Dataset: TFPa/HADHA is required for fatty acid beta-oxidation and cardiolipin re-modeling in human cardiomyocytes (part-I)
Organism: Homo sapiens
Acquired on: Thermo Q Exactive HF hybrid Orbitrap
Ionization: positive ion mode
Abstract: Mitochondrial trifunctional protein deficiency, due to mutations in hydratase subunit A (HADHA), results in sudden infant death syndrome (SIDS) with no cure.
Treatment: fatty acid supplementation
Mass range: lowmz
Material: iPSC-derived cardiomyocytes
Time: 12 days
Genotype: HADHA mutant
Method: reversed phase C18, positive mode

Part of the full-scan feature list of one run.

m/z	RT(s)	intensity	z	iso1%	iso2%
187.0615	313	3.6e5	-	-	-
915.5953	313	2.1e6	1	60	27
816.5871	313	8.7e5	-	-	-
817.5899	313	7.6e5	-	-	-
159.0301	313	6.0e5	-	-	-
380.2793	313	5.5e5	-	-	-
139.1228	313	3.7e5	-	-	-
180.1593	313	3.6e5	-	-	-
198.6535	314	1.1e6	-	-	-
198.8985	314	8.0e5	-	-	-
219.0473	314	5.8e5	-	-	-
753.5887	314	2.2e6	1	43	-
199.1884	314	1.7e6	-	-	-
198.6476	314	1.6e6	-	-	-
198.9041	314	5.5e5	-	-	-
775.5917	314	4.3e5	-	-	-
232.1194	315	8.3e5	-	-	-
183.3998	315	5.0e5	-	-	-
279.1498	315	2.7e5	-	-	-
579.5345	315	9.5e5	-	-	-
182.9032	316	3.0e6	2	12	-
183.1487	316	2.2e6	-	-	-
732.6700	316	1.4e6	-	-	-
183.1539	316	1.3e6	-	-	-
196.1482	316	1.1e6	-	-	-
674.5112	316	9.0e5	1	31	-
196.3936	316	8.3e5	-	-	-
708.0202	316	3.4e5	-	-	-
202.6523	316	2.4e6	-	-	-
202.8970	316	1.9e6	-	-	-
196.1425	316	1.7e6	-	-	-
728.5394	316	1.6e6	-	-	-
746.5099	316	1.4e6	1	30	-
202.9030	316	1.2e6	-	-	-
484.2818	316	9.6e5	-	-	-
181.6303	316	4.0e5	-	-	-
181.1336	316	3.0e6	-	-	-
181.3791	316	2.0e6	-	-	-
725.5892	316	1.2e6	-	-	-
798.5990	317	1.1e6	-	-	-
181.3843	317	1.4e6	-	-	-
781.5923	318	1.9e6	-	-	-
843.5826	318	1.5e6	-	-	-
215.0876	318	5.3e5	-	-	-
710.8324	319	1.7e6	-	-	-
756.5516	319	2.5e6	1	41	-
710.8529	319	1.5e6	-	-	-
1180.9092	319	5.3e5	-	-	-
187.8881	320	7.7e5	-	-	-
754.5349	320	4.5e5	-	-	-
187.6322	320	2.6e6	-	-	-
865.5801	320	1.6e6	1	79	-
187.6375	321	1.6e6	-	-	-
187.8832	321	1.2e6	-	-	-
764.5428	321	2.0e6	-	-	-
782.5657	322	2.9e6	-	-	-
304.2123	322	1.7e6	-	-	-
760.9621	323	1.8e6	-	-	-
745.5606	323	5.2e5	-	-	-
786.8711	324	3.1e6	-	-	-
760.2072	324	1.9e6	-	-	-
304.2156	324	7.8e5	-	-	-
190.8952	324	5.2e5	-	-	-
766.4006	324	2.4e6	-	-	-
124.9997	324	1.8e6	-	-	-
783.5705	324	1.7e6	-	-	-
787.9243	324	1.7e6	-	-	-
735.6101	326	2.2e6	-	-	-
197.6410	326	7.2e5	-	-	-
798.6004	326	2.6e6	1	46	-
753.5596	326	1.7e6	-	-	-
771.5661	327	1.2e6	-	-	-
197.6364	327	7.5e5	-	-	-
197.8873	327	4.6e5	-	-	-
202.8970	327	2.5e6	-	-	-
202.9029	327	1.5e6	-	-	-
832.5823	327	1.1e6	-	-	-
203.1484	327	5.8e5	-	-	-
202.6523	328	3.0e6	-	-	-
814.6120	328	2.7e6	-	-	-
818.5774	328	7.1e5	-	-	-
786.1960	328	6.3e5	-	-	-
780.5856	328	1.9e6	-	-	-
792.6846	328	1.9e6	-	-	-
605.5492	329	3.2e6	1	55	-
780.5472	329	8.2e5	-	-	-
786.9973	329	5.6e5	-	-	-
809.5852	329	2.6e6	-	-	-
760.3173	329	1.4e6	-	-	-
815.3192	329	5.9e5	-	-	-
828.5753	329	5.2e5	-	-	-
209.1508	329	4.5e5	-	-	-
820.6206	329	1.4e6	-	-	-
866.5905	330	1.1e6	-	-	-
625.6232	330	5.9e5	-	-	-
159.0109	331	7.5e5	-	-	-
198.6389	331	3.8e5	-	-	-
760.6475	331	1.8e6	-	-	-
728.6034	332	2.8e6	1	48	-
782.5675	332	2.1e6	-	-	-
560.5036	332	1.5e6	1	55	-
757.6216	332	9.4e5	-	-	-
818.6066	332	8.0e5	-	-	-
518.4562	332	5.5e5	-	-	-
751.5867	332	5.0e5	-	-	-
198.6480	332	4.5e5	-	-	-
798.6291	332	3.4e5	-	-	-
710.5943	332	3.2e5	-	-	-
901.6173	332	2.6e5	-	-	-
198.6528	332	3.0e5	-	-	-
131.1623	332	1.6e6	-	-	-
304.2077	332	7.8e5	-	-	-
279.1499	333	2.8e5	-	-	-
230.1399	333	2.4e5	-	-	-
798.0934	333	4.8e5	-	-	-
792.7053	333	4.2e5	-	-	-
786.1995	333	3.7e5	-	-	-
834.5976	334	8.1e5	1	64	-
780.5638	334	4.9e5	-	-	-
688.5271	334	2.5e5	-	-	-
577.5184	334	1.7e6	1	38	-
740.5185	334	8.8e5	1	46	-
179.6312	334	8.6e5	-	-	-
179.8822	334	3.9e5	-	-	-
179.8866	334	2.4e5	-	-	-
281.1649	334	5.5e5	-	-	-
132.1381	334	5.0e5	-	-	-
301.1409	334	2.5e5	-	-	-
130.1617	334	2.3e5	-	-	-
179.6360	335	6.7e5	-	-	-
817.5779	335	2.5e6	1	29	-
745.6217	335	2.5e6	1	45	-
324.2166	335	8.8e5	-	-	-
799.6020	335	6.6e5	-	-	-
160.0226	335	4.8e5	-	-	-
824.6160	336	2.0e6	1	57	-
758.5681	336	9.6e5	-	-	-
546.5240	336	6.8e5	1	36	-
236.0737	336	5.8e5	-	-	-
809.6518	336	3.3e6	1	50	11
564.5347	336	2.9e6	1	39	-
721.5836	336	2.4e6	1	18	-
179.6400	336	1.5e6	-	-	-
812.7046	336	9.0e5	-	-	-
179.6451	336	8.7e5	-	-	-
759.6375	336	8.6e5	-	-	-
632.5248	336	7.8e5	-	-	-
179.8911	336	6.6e5	-	-	-
831.6858	336	6.0e5	-	-	-
816.6252	336	6.0e5	-	-	-
582.5077	336	5.3e5	-	-	-
703.5742	336	2.3e5	-	-	-
610.1829	336	2.3e5	-	-	-
179.8957	337	3.9e5	-	-	-
764.5603	337	1.2e6	1	43	-
192.1404	338	2.7e6	-	-	-
192.3856	338	2.1e6	-	-	-
830.6809	338	1.7e6	-	-	-
192.3912	338	1.3e6	-	-	-
656.5811	338	7.3e5	-	-	-
855.6574	338	5.6e5	-	-	-
777.6470	338	4.9e5	-	-	-
732.6103	338	4.8e5	-	-	-
759.5719	338	4.4e5	-	-	-
813.5729	338	2.9e5	-	-	-
192.6415	338	2.4e5	-	-	-
627.5334	338	2.1e6	1	39	-
803.6641	338	1.1e6	1	41	-
603.5336	339	1.1e6	1	47	-
186.3859	339	5.0e5	-	-	-
186.1352	339	1.1e6	-	-	-
658.5400	339	9.9e5	1	43	-
799.6303	339	7.9e5	-	-	-
199.1519	339	3.3e5	-	-	-
186.3907	339	3.2e5	-	-	-
888.6467	340	2.7e6	1	51	-
657.5824	340	1.5e6	1	46	-
820.5834	340	1.3e6	1	54	-
934.6373	340	1.2e6	1	53	-
186.1403	340	1.0e6	-	-	-
767.5759	340	7.7e5	-	-	-
186.1438	340	2.3e6	-	-	-
186.1492	340	1.3e6	-	-	-
186.3947	340	1.1e6	-	-	-
766.5352	340	7.2e5	-	-	-
206.0892	340	6.6e5	-	-	-
186.4000	340	6.6e5	-	-	-
917.6112	340	4.5e5	-	-	-
124.9998	341	4.0e5	-	-	-
783.6089	341	3.8e5	-	-	-
809.5862	341	3.2e5	-	-	-
236.1674	341	4.0e5	-	-	-
824.6454	341	2.2e6	1	19	-
766.5719	341	1.5e6	-	-	-
742.5719	341	9.4e5	-	-	-
972.7356	341	5.7e5	-	-	-
890.6540	341	4.7e5	-	-	-
792.6709	341	4.7e5	-	-	-
648.6288	341	4.5e5	-	-	-
274.0919	341	4.1e5	-	-	-
767.5391	341	2.8e5	-	-	-
180.1440	342	1.4e6	-	-	-
810.6831	342	1.3e6	-	-	-
180.1491	342	8.3e5	-	-	-
180.3949	342	6.2e5	-	-	-
835.6013	342	5.3e5	-	-	-
193.6467	342	4.3e5	-	-	-
367.2673	342	2.5e5	-	-	-
198.6478	342	8.2e5	-	-	-
782.6051	342	7.6e5	-	-	-
198.6534	342	4.9e5	-	-	-
180.3997	342	4.4e5	-	-	-
198.8989	342	4.1e5	-	-	-
203.6522	342	3.4e5	-	-	-
203.4071	343	7.4e5	-	-	-
217.0886	343	7.0e5	-	-	-
219.0474	343	5.8e5	-	-	-
515.4127	343	4.7e5	-	-	-
203.1503	343	2.3e6	-	-	-
203.1564	343	1.5e6	2	14	-
834.5978	343	1.3e6	-	-	-
816.6281	343	1.1e6	-	-	-
756.5690	343	6.3e5	-	-	-
214.0774	344	8.9e5	-	-	-
188.1361	344	2.2e6	-	-	-
532.4393	344	1.7e6	-	-	-
188.1415	344	1.5e6	-	-	-
203.4011	344	1.2e6	-	-	-
540.5348	344	1.0e6	1	22	-
611.5388	344	5.7e5	-	-	-
512.3134	344	4.8e5	-	-	-
279.1499	344	2.9e5	-	-	-
188.3869	345	1.0e6	-	-	-
188.3922	345	6.7e5	-	-	-
192.6484	345	3.2e5	-	-	-
775.5423	345	6.7e5	-	-	-
608.5244	345	6.0e5	-	-	-
187.1543	345	2.4e5	-	-	-
212.0739	346	4.0e5	-	-	-
869.6080	346	2.5e5	-	-	-
216.0948	346	6.8e5	-	-	-
768.5881	346	2.8e6	1	52	-
186.6533	346	2.7e6	-	-	-
392.2874	346	2.0e6	1	15	-
186.8987	346	1.9e6	-	-	-
774.5373	346	1.8e6	-	-	-
184.0733	346	1.6e6	-	-	-
782.5674	346	1.5e6	1	56	-
186.9041	346	1.3e6	-	-	-
732.5531	346	9.4e5	1	53	-
209.6541	346	8.8e5	-	-	-
772.5756	346	8.4e5	-	-	-
808.6224	346	8.1e5	-	-	-
533.4425	346	7.9e5	-	-	-
824.6144	346	6.5e5	-	-	-
191.0702	346	5.6e5	-	-	-
756.5560	346	4.9e5	-	-	-
187.1499	346	4.2e5	-	-	-
748.5312	346	3.6e5	-	-	-
772.1581	346	3.0e5	-	-	-
1080.7408	346	2.5e5	-	-	-
835.6678	347	1.1e6	1	69	-
206.0892	347	8.4e5	-	-	-
209.0808	347	6.9e5	-	-	-
132.1382	347	6.0e5	-	-	-
194.6402	347	4.8e5	-	-	-
868.6058	347	3.6e5	-	-	-
194.6455	347	3.3e5	-	-	-
784.6215	348	6.0e5	1	47	-
367.2672	348	4.2e5	-	-	-
479.3921	348	3.0e5	-	-	-
232.1194	348	7.6e5	-	-	-
352.2479	348	3.5e5	-	-	-
135.0836	348	3.4e5	-	-	-
233.1120	348	3.3e5	-	-	-
800.5566	348	1.3e6	1	48	21
380.2793	348	9.4e5	-	-	-
864.5715	348	5.2e5	1	57	-
209.9052	348	3.7e5	-	-	-
789.6128	348	2.9e5	-	-	-
170.0964	348	2.8e5	-	-	-
764.6115	348	2.6e5	-	-	-
142.0039	348	2.5e5	-	-	-
684.5563	348	2.3e5	-	-	-
847.6892	349	1.1e6	1	57	-
860.6146	349	1.1e6	-	-	-
634.5404	349	1.1e6	1	39	-
732.5898	349	1.0e6	1	40	-
156.1131	349	9.0e5	-	-	-
818.6024	349	8.1e5	1	62	-
199.1516	349	5.8e5	-	-	-
199.1574	349	3.2e5	-	-	-
199.4027	349	2.9e5	-	-	-
193.1520	349	2.8e5	-	-	-
129.1021	349	5.2e5	-	-	-
124.0869	349	4.3e5	-	-	-
164.1362	349	3.5e5	-	-	-
230.1400	349	3.1e5	-	-	-
242.1205	349	2.8e5	-	-	-
166.0975	349	2.7e5	-	-	-
187.0574	349	2.6e5	-	-	-
130.1614	349	2.4e5	-	-	-
258.0974	350	2.6e5	-	-	-
214.1018	350	7.2e5	-	-	-
325.2202	350	2.8e5	-	-	-
821.6725	350	2.5e5	1	46	-
708.5125	350	2.2e6	1	44	12
736.5424	350	6.5e5	1	50	-
775.6338	350	5.7e5	-	-	-
685.4359	350	5.0e5	1	49	-
707.4911	350	4.8e5	-	-	-
1126.0437	350	4.5e5	1	58	-
228.1049	350	3.3e5	-	-	-
767.5814	350	2.8e5	-	-	-
381.2829	350	2.2e5	-	-	-
138.0913	350	2.2e5	-	-	-
698.5092	350	2.1e5	-	-	-
574.5168	351	1.7e6	1	40	-
639.6393	351	8.3e5	1	46	-
301.1407	351	8.2e5	-	-	-
656.5818	351	6.8e5	1	52	-
596.5719	351	5.2e5	1	44	-
200.0738	351	4.1e5	-	-	-
194.1174	351	3.0e5	-	-	-
722.5283	351	2.4e5	-	-	-
195.1573	351	2.3e5	-	-	-
366.2637	351	1.8e6	-	-	-
540.5347	351	1.8e6	1	34	-
324.2168	351	1.3e6	-	-	-
756.5818	351	8.8e5	-	-	-
236.1675	351	7.2e5	-	-	-
281.1648	351	5.2e5	-	-	-
436.3418	351	3.2e5	-	-	-
192.1383	351	2.8e5	-	-	-
152.0473	351	2.6e5	-	-	-
811.6706	351	2.5e5	-	-	-
724.5252	352	2.3e6	1	44	-
478.3887	352	1.1e6	-	-	-
861.6176	352	6.2e5	-	-	-
808.6222	352	5.0e5	1	63	-
300.1444	352	4.5e5	-	-	-
492.4043	352	3.7e5	-	-	-
125.1073	352	3.0e5	-	-	-
816.5490	352	2.8e5	-	-	-
836.6153	352	2.7e5	-	-	-
810.6363	352	2.4e5	-	-	-
447.3469	352	2.3e5	-	-	-
792.5520	352	4.2e5	1	70	-
808.5830	352	3.2e5	-	-	-
914.6620	352	3.0e5	-	-	-
805.5937	352	3.2e5	-	-	-
167.0338	352	2.7e5	-	-	-
313.2733	352	2.7e5	-	-	-
265.1435	352	2.7e5	-	-	-
198.1769	352	2.3e5	-	-	-
550.6282	353	2.4e6	1	44	-
732.5535	353	1.4e6	1	55	-
781.5886	353	1.4e6	-	-	-
175.6324	353	1.1e6	-	-	-
826.6312	353	7.9e5	1	41	-
175.6373	353	7.1e5	-	-	-
209.6603	353	6.7e5	-	-	-
561.5243	353	6.3e5	1	29	-
209.9050	353	5.6e5	-	-	-
834.5977	353	4.8e5	-	-	-
175.8879	353	3.5e5	-	-	-
758.6051	353	2.3e6	-	-	-
582.5084	353	1.1e6	1	47	-
209.6540	353	1.1e6	-	-	-
775.5429	353	9.9e5	-	-	-
734.6050	353	8.7e5	1	47	-
608.5248	353	8.5e5	1	45	-
203.1503	353	8.4e5	-	-	-
203.1561	353	5.1e5	-	-	-
175.8833	353	4.8e5	-	-	-
203.4013	353	4.3e5	-	-	-
209.9110	353	3.8e5	-	-	-
849.6557	353	3.7e5	-	-	-
203.4067	353	3.1e5	-	-	-
462.2978	353	2.3e5	-	-	-
189.9111	354	8.4e5	-	-	-
771.5304	354	2.2e5	-	-	-
189.9057	354	1.3e6	-	-	-
611.5391	354	9.9e5	1	47	-
190.1565	354	6.8e5	-	-	-
848.6520	354	5.2e5	-	-	-
502.2925	354	4.2e5	-	-	-
190.1616	354	3.5e5	-	-	-
188.1416	355	2.7e6	2	12	-
188.3870	355	1.9e6	-	-	-
740.5581	355	1.4e6	1	48	-
866.6520	355	1.3e6	-	-	-
188.3924	355	1.3e6	-	-	-
484.2820	355	9.6e5	-	-	-
658.5395	355	8.1e5	-	-	-
778.4196	355	4.0e5	-	-	-
776.5478	356	2.5e5	-	-	-
774.5391	357	2.1e6	-	-	-
184.0733	357	1.9e6	-	-	-
820.6210	357	6.0e5	-	-	-
